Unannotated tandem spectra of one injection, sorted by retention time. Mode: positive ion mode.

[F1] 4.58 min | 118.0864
mz	I
116.972	15
118.087	100
118.486	5

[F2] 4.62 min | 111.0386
mz	I
87.006	32
88.021	100
88.097	6
97.042	34
100.032	29
106.038	41
109.021	36

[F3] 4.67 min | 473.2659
mz	I
83.084	23
99.086	20
116.019	35
123.113	24
128.113	25
130.050	22
135.109	26
139.152	22
140.068	31
161.128	20
162.022	38
163.105	25
164.147	20
164.925	26
190.144	37
195.104	25
223.892	22
228.145	23
254.159	22
273.185	22
306.939	19
310.841	22
367.231	20
370.208	19
401.237	25
420.900	24
439.230	22
473.272	100

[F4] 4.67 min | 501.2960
mz	I
89.022	36
111.042	33
119.082	45
122.103	34
173.151	32
177.166	37
195.099	35
207.175	58
217.164	40
220.954	41
225.149	49
237.153	34
251.895	42
255.209	32
288.238	45
305.252	42
328.205	44
350.121	42
355.198	45
423.142	50
443.186	42
464.229	34
467.211	37
475.116	40
482.297	48
492.258	39
499.264	41
501.292	100

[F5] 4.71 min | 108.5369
mz	I
88.021	72
96.009	100
98.024	73
98.991	68

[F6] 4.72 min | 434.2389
mz	I
126.100	30
129.091	27
135.122	37
140.068	31
158.963	27
169.105	39
173.080	60
181.058	40
217.106	29
221.084	31
227.127	36
228.139	36
245.154	37
256.767	32
272.925	49
279.064	25
288.913	44
303.164	29
309.138	37
319.203	36
374.097	27
399.220	32
400.261	27
406.193	30
417.212	100
418.211	26
419.327	32
432.285	27

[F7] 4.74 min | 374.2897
mz	I
75.988	3
85.036	28
93.067	23
105.068	26
136.998	28
145.053	37
159.105	55
183.094	17
204.236	27
229.118	13
257.156	9
260.941	18
275.156	16
278.211	29
291.202	3
298.136	21
314.208	19
359.357	15
366.755	22
374.287	100

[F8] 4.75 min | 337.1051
mz	I
95.045	29
109.104	90
125.033	49
152.150	19
205.120	47
213.129	100
240.951	66
258.868	91
279.051	81
317.203	71
321.209	87
324.664	75
325.689	9
335.178	41

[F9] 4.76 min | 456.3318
mz	I
91.053	12
101.072	10
144.101	11
145.051	25
151.117	12
183.100	11
189.095	12
199.101	12
213.167	14
217.191	11
229.040	11
231.212	11
237.131	10
253.225	12
258.858	10
282.188	12
325.104	10
327.094	16
343.115	11
404.241	20
405.241	11
421.259	9
423.281	10
424.263	10
435.901	13
439.228	9
439.261	11
456.332	100

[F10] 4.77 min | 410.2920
mz	I
85.027	46
99.080	46
109.098	27
114.099	42
135.079	24
135.099	45
144.106	81
149.127	48
205.197	40
212.787	12
289.897	5
299.098	9
349.129	38
355.078	34
355.119	25
357.100	46
373.226	45
377.272	27
393.230	35
396.144	26
396.714	12
408.235	27
410.291	100

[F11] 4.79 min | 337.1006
mz	I
125.057	20
168.114	20
211.104	29
229.116	26
247.130	25
265.126	20
273.145	21
291.793	3
335.215	16
337.101	100

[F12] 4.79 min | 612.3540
mz	I
144.034	9
169.120	8
172.080	7
177.116	8
200.979	6
247.125	9
272.174	8
298.168	100
298.218	12
299.166	22
300.881	7
303.125	8
305.926	7
311.157	8
315.178	6
330.117	9
335.215	8
351.249	6
355.112	8
368.211	9
371.093	6
393.932	7
451.055	6
463.091	8
463.240	9
543.178	7
593.287	6
610.303	10

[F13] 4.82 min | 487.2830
mz	I
95.049	21
133.099	21
139.112	29
144.014	28
147.121	35
162.020	23
200.880	28
215.133	27
217.194	23
231.103	26
235.060	27
245.142	28
249.183	22
263.244	26
264.240	42
291.231	22
313.205	26
339.285	24
356.120	21
359.248	24
383.288	22
395.246	32
413.251	21
449.309	23
454.239	22
469.260	24
470.215	29
487.283	100

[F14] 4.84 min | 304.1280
mz	I
104.070	7
113.059	37
114.061	29
146.115	31
148.990	100
149.011	32
150.987	28
166.997	19
210.995	17
242.240	16
266.994	22
270.082	28
270.216	27
270.997	36
302.293	33

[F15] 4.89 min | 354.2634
mz	I
90.975	36
115.045	42
116.873	48
141.138	56
150.065	23
158.960	34
167.925	5
171.060	29
205.126	18
216.918	43
225.167	46
247.116	42
257.051	38
261.144	31
261.262	11
271.092	44
290.192	39
295.194	30
331.208	46
338.345	23
339.256	48
354.268	100

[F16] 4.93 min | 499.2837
mz	I
93.067	29
144.010	26
151.078	35
151.119	26
170.060	32
171.114	37
235.115	33
275.239	38
282.168	30
285.212	26
286.220	35
294.191	26
321.254	27
326.202	33
336.191	28
373.978	32
392.958	26
396.354	29
443.324	29
447.162	37
451.502	31
472.856	37
479.102	37
481.269	27
484.197	36
484.329	29
497.352	34
499.280	100

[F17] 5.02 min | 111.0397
mz	I
87.002	41
88.022	54
97.030	35
99.015	100

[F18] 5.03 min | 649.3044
mz	I
137.094	31
143.105	31
155.075	52
158.970	37
161.060	33
172.000	43
199.109	32
217.164	34
231.139	36
241.084	36
245.070	43
262.186	39
278.116	46
295.178	44
337.106	31
399.741	62
433.199	31
455.058	31
470.241	34
531.107	37
533.304	37
547.090	34
579.390	31
604.847	32
610.321	49
646.329	32
647.340	40
649.309	100

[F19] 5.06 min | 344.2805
mz	I
80.948	20
83.046	36
85.031	51
89.057	27
114.983	28
146.885	4
155.117	21
163.076	34
164.079	35
165.163	22
181.085	36
193.119	30
199.115	29
207.027	29
230.007	30
240.236	58
285.202	20
288.930	26
293.209	27
300.936	29
306.915	28
309.214	23
311.185	27
311.220	55
325.212	23
327.212	32
340.909	18
344.283	100

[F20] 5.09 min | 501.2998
mz	I
109.100	14
113.058	12
116.017	12
133.099	13
147.116	13
162.019	34
163.027	15
173.133	13
177.158	28
184.072	14
189.162	13
217.200	15
245.961	13
259.156	12
272.144	15
295.214	12
356.218	12
363.249	15
366.770	12
399.268	13
401.261	13
445.315	12
484.263	12
485.073	13
486.291	16
498.967	14
499.371	12
501.300	100

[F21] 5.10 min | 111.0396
mz	I
88.025	100
91.025	55
91.905	45
97.029	39
99.010	98
109.040	82

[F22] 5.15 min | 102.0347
mz	I
74.996	5
79.017	54
88.021	100
88.058	28
92.042	46
92.929	15
94.042	54
97.029	56

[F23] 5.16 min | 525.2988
mz	I
99.088	18
121.103	20
131.114	27
148.121	18
162.051	20
173.130	16
182.074	18
185.139	17
186.972	18
197.128	17
215.145	16
217.144	18
227.143	17
233.163	18
236.147	18
301.137	20
302.290	19
322.158	16
329.249	33
373.210	16
383.156	17
422.325	19
434.321	25
479.285	17
481.852	17
508.278	17
523.320	17
525.300	100

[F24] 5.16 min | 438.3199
mz	I
138.031	13
140.071	14
144.102	22
145.100	13
151.110	23
169.123	26
180.145	17
189.161	13
207.135	13
214.833	14
217.159	17
247.085	16
247.163	12
250.839	12
254.930	12
277.211	17
285.071	12
319.104	13
336.279	18
377.114	18
380.248	21
386.921	15
398.871	20
402.249	20
419.246	13
420.395	13
436.225	16
438.317	100

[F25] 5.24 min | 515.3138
mz	I
93.069	39
107.087	96
133.088	34
135.123	38
163.146	38
177.161	33
187.154	40
205.038	31
214.897	44
218.147	38
253.149	49
254.080	31
269.175	35
273.256	46
275.163	40
292.268	32
314.092	38
394.277	33
395.294	43
417.173	33
433.108	45
443.333	31
454.189	32
491.178	41
497.302	40
498.483	41
498.603	43
515.318	100

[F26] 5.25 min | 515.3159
mz	I
109.067	24
128.953	22
131.082	20
141.079	24
144.008	21
146.101	20
147.113	37
161.133	22
162.033	21
175.145	18
197.156	21
211.169	17
221.197	17
225.170	27
288.191	19
293.173	19
307.145	22
317.168	17
324.249	21
324.883	17
338.274	17
373.214	20
422.280	17
464.984	17
494.258	17
496.284	22
513.292	17
515.315	100

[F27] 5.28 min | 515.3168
mz	I
105.076	32
119.084	43
129.053	50
139.150	30
152.086	43
163.153	46
187.138	38
203.181	47
214.920	38
223.125	30
263.146	44
281.154	52
291.273	34
308.201	35
337.282	31
345.199	32
382.165	37
419.124	33
425.792	45
428.179	35
452.280	33
461.283	32
465.258	40
466.086	46
478.319	32
479.124	35
480.251	33
515.314	100

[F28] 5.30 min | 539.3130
mz	I
116.019	60
155.104	58
181.163	83
184.069	59
185.096	59
221.152	41
227.119	55
229.194	49
233.181	53
255.171	70
269.145	46
298.053	58
312.136	53
351.182	57
355.281	52
369.184	54
388.153	78
394.251	59
409.176	72
437.712	84
501.314	77
521.257	48
522.320	52
525.824	69
527.498	77
537.259	42
537.333	61
539.310	100

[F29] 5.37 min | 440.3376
mz	I
99.078	16
125.093	17
135.118	13
148.124	15
157.083	15
167.146	14
177.113	14
181.157	10
188.020	10
209.151	9
231.193	10
243.203	21
243.920	10
279.134	11
279.229	33
279.269	16
301.167	11
354.790	10
366.241	16
373.159	13
381.275	21
387.257	11
387.386	17
417.209	10
423.424	10
438.203	29
438.297	10
440.336	100

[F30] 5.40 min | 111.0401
mz	I
79.019	18
87.006	18
88.024	100
88.082	11
93.037	36
100.022	40

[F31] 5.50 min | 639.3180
mz	I
130.975	12
148.988	100
149.015	16
167.000	15
168.994	15
200.149	16
235.161	16
261.105	10
276.967	13
283.148	14
301.182	15
311.189	18
313.092	18
313.244	17
326.206	10
328.198	16
331.156	84
332.158	41
332.324	7
411.218	10
437.251	11
463.224	15
475.142	8
559.294	9
604.383	9
619.336	14
629.335	6
637.347	17

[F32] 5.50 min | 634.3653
mz	I
144.030	28
159.113	24
169.131	32
183.102	35
185.916	23
193.119	27
195.085	28
209.117	28
227.122	34
227.164	26
229.143	27
230.801	20
246.136	34
259.175	23
283.154	27
311.210	30
326.199	100
383.149	20
397.122	21
415.242	29
427.233	30
431.269	21
443.295	25
447.251	21
498.754	26
570.354	20
599.375	20
601.362	24

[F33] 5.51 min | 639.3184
mz	I
148.988	100
149.987	18
150.985	14
216.184	21
217.144	20
261.134	14
266.033	14
279.224	12
287.166	16
325.238	19
326.199	14
328.195	14
329.922	13
331.154	98
332.157	17
333.153	13
336.392	12
349.151	16
351.242	13
362.269	12
368.310	19
380.011	15
386.162	12
431.315	12
451.254	19
589.386	15
605.392	13
623.410	13

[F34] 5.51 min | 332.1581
mz	I
103.936	13
125.057	9
130.977	8
137.127	10
140.144	10
148.988	100
149.060	43
149.988	12
150.986	11
151.107	6
166.996	19
168.994	6
169.121	13
183.110	7
190.023	10
209.117	10
211.227	8
237.950	7
254.039	7
269.261	9
277.216	16
278.225	9
295.188	9
295.229	10
297.210	11
315.249	7
317.034	14
330.327	7

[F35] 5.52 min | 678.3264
mz	I
111.048	11
150.987	24
168.111	8
177.084	9
195.104	9
213.146	9
220.178	8
227.124	13
263.143	9
263.249	11
290.023	8
294.983	8
296.970	8
331.146	16
332.158	16
333.157	9
350.225	8
353.138	100
354.142	16
355.129	11
401.221	8
469.246	8
569.291	13
626.302	8
641.339	12
643.356	8
661.313	15
676.325	9

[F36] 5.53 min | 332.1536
mz	I
105.035	14
116.113	10
130.979	7
133.019	10
136.081	7
137.131	6
147.116	8
148.988	96
149.012	12
149.059	100
149.987	8
150.062	13
150.985	8
151.063	7
151.087	7
151.956	4
152.003	7
167.001	22
167.043	8
197.192	6
211.137	8
225.218	9
263.233	4
277.195	9
299.258	7
316.149	9
329.897	3
330.320	7

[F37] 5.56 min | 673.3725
mz	I
90.985	11
148.987	36
149.065	9
149.991	7
167.000	8
167.998	8
199.073	8
275.152	17
292.952	9
308.961	18
323.258	8
326.199	17
328.198	18
331.156	100
331.213	10
332.154	13
332.233	9
333.150	12
339.105	8
347.117	12
371.158	8
383.140	9
388.153	9
425.353	9
473.125	8
491.123	14
655.290	11
655.412	9

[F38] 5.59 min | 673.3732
mz	I
124.083	49
148.987	82
149.059	63
152.150	47
163.073	48
183.140	40
193.014	39
228.202	49
251.170	54
285.068	55
285.242	50
326.192	56
331.152	63
331.198	41
331.987	43
333.149	47
337.104	55
349.114	49
353.186	42
355.213	50
367.144	43
376.180	42
425.206	44
548.114	47
619.217	100
620.232	49
640.329	43
655.311	53

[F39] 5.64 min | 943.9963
mz	I
288.859	30
303.151	28
311.126	23
337.103	100
338.107	25
353.219	28
358.823	31
397.162	26
448.269	24
465.052	28
495.231	51
499.256	26
513.156	28
554.022	30
600.275	25
639.303	24
651.292	28
657.383	27
660.455	28
673.423	26
704.831	25
706.009	30
721.303	24
745.024	35
863.082	32
883.460	27
909.482	27
944.001	85

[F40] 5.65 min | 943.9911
mz	I
165.132	44
175.035	46
257.122	37
282.185	46
311.122	47
329.168	40
338.108	41
338.930	49
399.221	42
417.140	47
427.825	39
484.049	50
496.237	42
505.150	40
538.006	40
581.095	45
589.169	54
609.109	35
630.293	47
686.121	40
741.382	44
749.055	41
763.070	37
868.492	47
887.406	35
941.112	49
941.442	43
943.989	100

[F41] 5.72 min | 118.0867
mz	I
100.032	11
118.086	100

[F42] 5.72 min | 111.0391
mz	I
88.023	100
90.975	9
91.030	87
99.014	36
106.040	32

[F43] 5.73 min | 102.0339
mz	I
79.019	49
88.024	100
97.026	42
100.038	29

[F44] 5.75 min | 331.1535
mz	I
84.958	2
95.088	27
105.033	21
107.046	23
109.101	18
135.000	19
137.071	4
149.060	100
208.098	10
219.208	18
245.908	24
263.104	17
272.925	20
276.887	21
328.144	2
329.164	16
329.225	16

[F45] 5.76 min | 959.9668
mz	I
219.132	38
287.196	35
289.261	27
300.940	39
354.146	40
371.196	26
392.241	24
421.279	37
475.992	20
511.163	31
511.788	23
524.321	26
543.942	22
570.581	26
632.220	31
686.746	29
717.389	24
720.384	24
739.201	24
758.387	23
784.313	21
856.506	24
857.094	26
918.978	27
919.538	33
943.278	21
958.369	28
959.969	100

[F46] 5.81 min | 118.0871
mz	I
116.963	16
118.088	100
118.127	25

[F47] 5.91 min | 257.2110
mz	I
97.105	30
115.077	27
163.077	15
163.135	25
165.168	19
179.114	16
200.196	20
239.151	19
257.208	100

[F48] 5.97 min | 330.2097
mz	I
124.156	22
149.059	100
149.137	20
150.061	6
155.104	30
213.120	27
219.043	32
249.261	20
253.209	18
271.174	31
311.185	15
311.248	17
328.324	24

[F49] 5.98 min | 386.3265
mz	I
108.079	23
112.075	37
114.093	26
129.075	23
129.903	73
144.108	36
179.140	28
185.139	27
223.925	24
225.218	16
238.155	4
244.122	20
269.242	30
275.153	23
276.156	37
288.106	24
293.210	30
305.193	31
326.307	33
336.253	25
338.005	4
351.186	32
356.263	38
367.146	37
370.312	34
373.793	15
381.275	4
386.322	100

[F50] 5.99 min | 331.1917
mz	I
141.164	22
147.121	9
149.060	100
150.065	19
183.180	17
231.230	17
237.199	18
253.223	46
262.121	29
264.166	24
285.181	10
293.220	18
300.164	25
313.004	23
313.208	47
314.917	26
329.175	22
329.254	16
331.189	59

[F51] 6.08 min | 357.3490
mz	I
80.949	31
121.062	31
135.005	39
155.139	32
163.077	45
164.150	26
215.133	34
220.065	41
236.018	41
239.242	36
254.917	30
256.195	33
261.211	27
264.230	27
269.252	28
270.245	32
282.278	25
294.280	25
296.165	23
296.291	100
296.357	27
297.299	31
312.923	27
323.265	27
331.223	27
338.286	38
338.334	33
357.344	31

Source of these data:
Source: Homo sapiens
Instrument: maXis
Study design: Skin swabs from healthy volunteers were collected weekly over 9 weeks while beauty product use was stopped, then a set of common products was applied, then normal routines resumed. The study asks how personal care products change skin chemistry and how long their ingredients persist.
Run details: time: week 9; material: skin swab, Armpit; clinical group: healthy; method: C18 positive ESI, maXis Q-TOF; treatment: personal products resumed
Study: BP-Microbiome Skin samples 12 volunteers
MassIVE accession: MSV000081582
